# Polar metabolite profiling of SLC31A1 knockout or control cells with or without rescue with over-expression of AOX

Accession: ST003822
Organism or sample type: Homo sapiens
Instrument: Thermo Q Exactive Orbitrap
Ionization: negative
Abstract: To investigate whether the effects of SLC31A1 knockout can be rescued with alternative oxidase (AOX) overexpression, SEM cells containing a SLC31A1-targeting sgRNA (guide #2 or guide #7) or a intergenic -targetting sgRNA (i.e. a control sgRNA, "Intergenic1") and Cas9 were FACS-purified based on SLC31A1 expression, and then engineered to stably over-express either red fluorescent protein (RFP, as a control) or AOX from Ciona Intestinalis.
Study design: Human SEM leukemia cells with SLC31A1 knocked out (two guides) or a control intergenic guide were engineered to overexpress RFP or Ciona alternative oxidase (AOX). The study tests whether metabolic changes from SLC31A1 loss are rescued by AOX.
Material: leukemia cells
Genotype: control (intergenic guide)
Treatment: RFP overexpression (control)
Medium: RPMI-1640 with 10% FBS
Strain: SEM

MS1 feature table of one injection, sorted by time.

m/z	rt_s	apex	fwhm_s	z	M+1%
140.981	681	9.7e4	6	-	-
153.019	681	9.0e4	32	-	-
484.063	681	8.4e4	10	-	-
442.054	681	7.8e4	12	1	13
245.030	682	2.6e5	21	-	-
417.052	682	1.8e5	6	-	-
382.052	682	1.7e5	13	-	-
241.036	682	1.3e5	17	-	-
84.009	682	1.1e5	6	-	-
209.039	682	8.0e4	8	-	-
493.084	682	6.8e4	18	-	-
409.100	684	1.3e6	23	1	19
441.050	684	5.1e5	12	-	-
362.085	684	7.4e4	14	-	-
235.027	684	2.4e5	14	-	-
209.041	684	1.4e5	8	-	-
88.984	684	1.4e5	11	-	-
651.078	684	9.0e4	9	1	29
140.035	684	8.9e4	18	-	-
457.025	684	8.0e4	12	-	-
479.069	684	7.5e4	10	-	-
314.007	684	6.9e4	38	-	-
283.067	685	7.0e4	12	-	-
381.049	685	1.2e6	14	-	-
426.059	685	7.3e5	15	-	-
100.988	685	7.1e5	9	-	-
301.021	685	2.9e5	13	1	17
88.965	685	2.3e5	6	-	-
443.014	685	1.8e5	11	-	-
408.060	685	1.5e5	23	-	-
365.018	685	1.4e5	11	1	9
439.022	685	1.2e5	8	-	-
375.058	685	1.0e5	23	-	-
164.984	685	1.0e5	12	-	-
429.059	685	9.7e4	11	-	-
397.043	685	8.0e4	32	-	-
247.008	685	7.1e4	5	-	-
424.055	685	6.6e4	34	-	-
418.960	687	1.5e5	12	1	13
277.018	687	9.7e4	18	-	-
531.033	687	7.5e4	12	-	-
148.955	687	1.5e6	11	-	-
306.016	687	1.4e6	9	-	-
298.917	687	1.1e6	8	1	9
304.996	687	8.3e5	9	1	8
263.022	687	3.7e5	8	1	4
380.053	687	3.4e5	18	-	-
233.011	687	3.2e5	6	-	-
215.056	687	3.1e5	17	-	-
322.971	687	2.8e5	11	1	16
261.006	687	2.7e5	3	-	-
132.995	687	2.6e5	12	-	-
245.011	687	2.2e5	5	-	-
304.000	687	2.1e5	6	-	-
340.983	687	2.1e5	17	-	-
336.058	687	2.0e5	26	-	-
200.953	687	2.0e5	8	-	-
467.086	687	2.0e5	21	-	-
204.980	687	1.6e5	9	-	-
221.939	687	1.5e5	14	-	-
391.053	687	1.4e5	17	-	-
161.027	687	1.4e5	11	-	-
254.991	687	1.2e5	17	-	-
399.058	687	1.2e5	17	-	-
338.967	687	1.1e5	15	-	-
202.942	687	1.1e5	14	-	-
244.015	687	8.5e4	6	-	-
165.050	687	8.2e4	11	-	-
281.015	687	7.8e4	5	-	-
260.010	687	7.7e4	5	-	-
230.963	687	7.2e4	5	-	-
87.009	688	1.0e6	26	-	-
128.968	688	6.2e5	11	-	-
88.990	688	3.5e5	8	-	-
290.948	688	2.8e5	11	1	13
89.010	688	2.3e5	14	-	-
155.035	688	2.0e5	15	-	-
201.041	688	1.8e5	14	-	-
88.991	688	1.7e5	18	-	-
410.991	688	1.4e5	10	-	-
161.046	688	1.2e5	20	-	-
251.077	688	1.1e5	6	-	-
130.966	688	8.9e4	9	-	-
320.995	688	8.0e4	11	-	-
190.036	688	7.9e4	17	-	-
278.016	688	6.8e4	17	-	-
321.009	690	2.7e5	14	-	-
88.966	690	2.1e5	12	-	-
200.966	690	1.6e5	18	-	-
157.051	690	1.0e5	32	-	-
185.082	690	8.9e4	20	-	-
292.068	690	8.3e4	10	-	-
170.995	690	7.8e4	20	-	-
411.079	690	7.3e4	17	-	-
364.053	691	1.5e5	13	-	-
112.988	692	4.0e5	26	-	-
110.970	692	2.1e5	20	-	-
153.990	692	1.9e5	9	-	-
148.033	692	1.1e5	35	-	-
262.025	692	1.0e5	10	-	-
